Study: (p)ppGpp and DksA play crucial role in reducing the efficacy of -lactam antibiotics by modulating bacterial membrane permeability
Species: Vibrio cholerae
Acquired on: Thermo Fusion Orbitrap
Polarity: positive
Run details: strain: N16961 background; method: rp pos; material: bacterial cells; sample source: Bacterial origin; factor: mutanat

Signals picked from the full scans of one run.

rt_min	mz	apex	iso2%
2.29	250.201	3.4e3	-
2.32	145.122	2.2e4	-
2.32	130.965	1.7e4	-
2.32	430.089	5.3e3	-
2.32	86.105	5.2e3	-
2.32	392.288	4.8e3	-
2.32	203.107	4.8e3	-
2.32	272.267	4.3e3	-
2.32	122.089	4.0e3	-
2.32	285.242	3.7e3	-
2.32	174.076	3.3e3	-
2.35	107.049	7.9e3	-
2.35	223.160	5.6e3	-
2.35	113.964	4.2e3	-
2.35	187.097	3.9e3	-
2.35	141.014	3.5e3	-
2.35	145.035	3.2e3	-
2.35	617.195	2.7e3	-
2.38	298.086	9.6e3	-
2.38	125.003	7.6e3	-
2.38	181.122	7.2e3	-
2.38	75.081	6.5e3	-
2.38	269.161	5.9e3	-
2.38	129.066	4.2e3	-
2.41	105.003	2.3e4	-
2.41	225.060	2.0e4	-
2.41	167.055	1.3e4	-
2.41	177.992	5.0e3	-
2.41	181.085	3.3e3	-
2.44	267.059	2.4e4	-
2.44	197.190	7.9e3	-
2.44	329.029	7.9e3	-
2.44	218.220	6.1e3	-
2.44	223.160	5.8e3	-
2.44	251.237	3.9e3	-
2.44	229.144	3.7e3	-
2.44	194.147	3.2e3	-
2.44	72.089	2.6e3	-
2.46	245.077	2.1e4	-
2.46	183.102	8.9e3	-
2.46	132.998	8.8e3	-
2.46	167.972	6.7e3	-
2.46	142.167	4.6e3	-
2.46	535.188	4.6e3	-
2.46	205.122	3.9e3	-
2.46	150.006	3.1e3	-
2.46	115.087	2.5e3	-
2.49	113.035	2.6e4	-
2.49	100.084	6.7e3	-
2.49	161.096	5.5e3	-
2.49	252.189	3.7e3	-
2.49	275.160	3.3e3	-
2.52	125.133	7.5e3	-
2.52	137.060	6.1e3	-
2.52	155.070	5.3e3	-
2.52	175.148	5.0e3	-
2.52	307.190	4.9e3	-
2.52	278.183	4.1e3	-
2.52	189.112	3.4e3	-
2.55	165.055	3.1e4	-
2.55	115.112	2.4e4	-
2.55	136.076	1.6e4	-
2.55	123.044	8.1e3	-
2.55	195.123	8.1e3	-
2.55	108.081	7.5e3	-
2.55	115.039	6.2e3	-
2.55	207.211	5.6e3	-
2.55	172.141	5.0e3	-
2.55	96.089	4.8e3	-
2.55	279.272	4.2e3	-
2.55	140.032	3.9e3	-
2.55	153.055	3.8e3	-
2.55	250.188	3.1e3	-
2.55	609.093	3.0e3	-
2.55	101.023	2.9e3	-
2.58	208.154	2.2e4	-
2.58	119.086	1.4e4	-
2.58	136.953	1.2e4	-
2.58	406.353	9.1e3	-
2.58	118.050	4.8e3	-
2.58	100.039	4.7e3	-
2.58	321.319	4.5e3	-
2.58	306.243	4.3e3	-
2.58	376.260	4.2e3	-
2.58	241.180	4.0e3	-
2.58	104.079	3.6e3	-
2.61	113.096	2.6e4	-
2.61	97.101	2.0e4	-
2.61	143.143	1.8e4	-
2.61	299.079	1.6e4	-
2.61	151.075	1.4e4	-
2.61	128.115	5.6e3	-
2.61	107.951	5.1e3	-
2.61	90.063	4.8e3	-
2.61	594.159	4.2e3	-
2.61	142.939	4.0e3	-
2.61	428.382	3.2e3	-
2.61	207.159	2.9e3	-
2.64	99.117	1.4e4	-
2.64	133.101	1.2e4	-
2.64	171.174	1.1e4	-
2.64	394.347	5.8e3	-
2.64	520.139	4.9e3	-
2.64	265.216	4.2e3	-
2.64	173.080	3.3e3	-
2.64	282.051	2.9e3	-
2.64	362.139	2.9e3	-
2.67	86.993	1.5e4	-
2.67	185.190	1.1e4	-
2.67	227.237	1.0e4	-
2.67	143.118	6.6e3	-
2.67	281.248	5.0e3	-
2.67	141.055	4.0e3	-
2.67	120.020	3.1e3	-
2.67	113.019	3.0e3	-
2.70	141.164	3.0e4	-
2.70	87.044	1.6e4	-
2.70	141.091	1.2e4	-
2.70	139.148	1.1e4	-
2.70	149.045	1.0e4	-
2.70	225.221	9.4e3	-
2.70	184.969	7.6e3	-
2.70	143.082	4.9e3	-
2.70	121.017	4.1e3	-
2.70	442.301	4.1e3	-
2.70	223.097	3.9e3	-
2.70	300.079	3.5e3	-
2.70	143.959	2.9e3	-
2.73	75.044	2.3e4	-
2.73	85.065	1.7e4	-
2.73	130.965	1.4e4	-
2.73	90.948	1.0e4	-
2.73	164.948	6.6e3	-
2.73	215.175	5.7e3	-
2.73	201.185	5.2e3	-
2.73	256.160	3.6e3	-
2.73	151.009	3.3e3	-
2.76	133.086	3.2e4	-
2.76	299.062	2.4e4	-
2.76	239.095	8.8e3	-
2.76	79.054	8.2e3	-
2.76	213.221	7.6e3	-
2.76	189.001	6.7e3	-
2.76	430.089	6.2e3	-
2.76	113.023	5.1e3	-
2.76	404.127	4.4e3	-
2.76	197.117	3.9e3	-
2.76	95.049	3.8e3	-
2.76	161.133	3.6e3	-
2.76	203.059	3.2e3	-
2.79	149.961	2.6e4	-
2.79	118.943	2.3e4	-
2.79	82.073	1.4e4	-
2.79	106.992	1.1e4	-
2.79	299.258	1.0e4	-
2.79	84.081	4.7e3	-
2.79	161.117	3.7e3	-
2.79	617.196	3.0e3	-
2.79	95.060	2.8e3	-
2.82	391.109	1.7e4	-
2.82	149.133	8.3e3	-
2.82	373.081	6.5e3	-
2.82	135.945	6.0e3	-
2.82	97.008	5.4e3	-
2.82	406.146	5.2e3	-
2.82	234.952	4.8e3	-
2.82	237.185	4.6e3	-
2.82	174.128	4.6e3	-
2.82	112.076	3.4e3	-
2.82	278.233	3.3e3	-
2.85	176.038	1.4e4	-
2.85	134.987	1.3e4	-
2.85	183.101	8.3e3	-
2.85	323.064	6.2e3	-
2.85	147.014	4.7e3	-
2.85	144.110	4.5e3	-
2.85	385.153	3.8e3	-
2.85	72.089	3.3e3	-
2.85	173.080	3.1e3	-
2.88	120.981	2.3e4	-
2.88	390.111	2.1e4	-
2.88	177.956	1.8e4	-
2.88	157.159	1.6e4	-
2.88	235.169	1.6e4	-
2.88	224.067	1.3e4	-
2.88	199.206	1.3e4	-
2.88	194.162	5.5e3	-
2.88	258.251	5.4e3	-
2.88	115.039	5.2e3	-
2.88	187.096	3.4e3	-
2.88	229.144	3.3e3	-
2.91	308.081	2.6e4	-
2.91	249.185	1.5e4	-
2.91	167.107	1.5e4	-
2.91	165.139	6.5e3	-
2.91	129.055	6.2e3	-
2.91	178.964	3.2e3	-
2.91	163.039	3.1e3	-
2.94	185.042	8.5e3	-
2.94	93.070	8.0e3	-
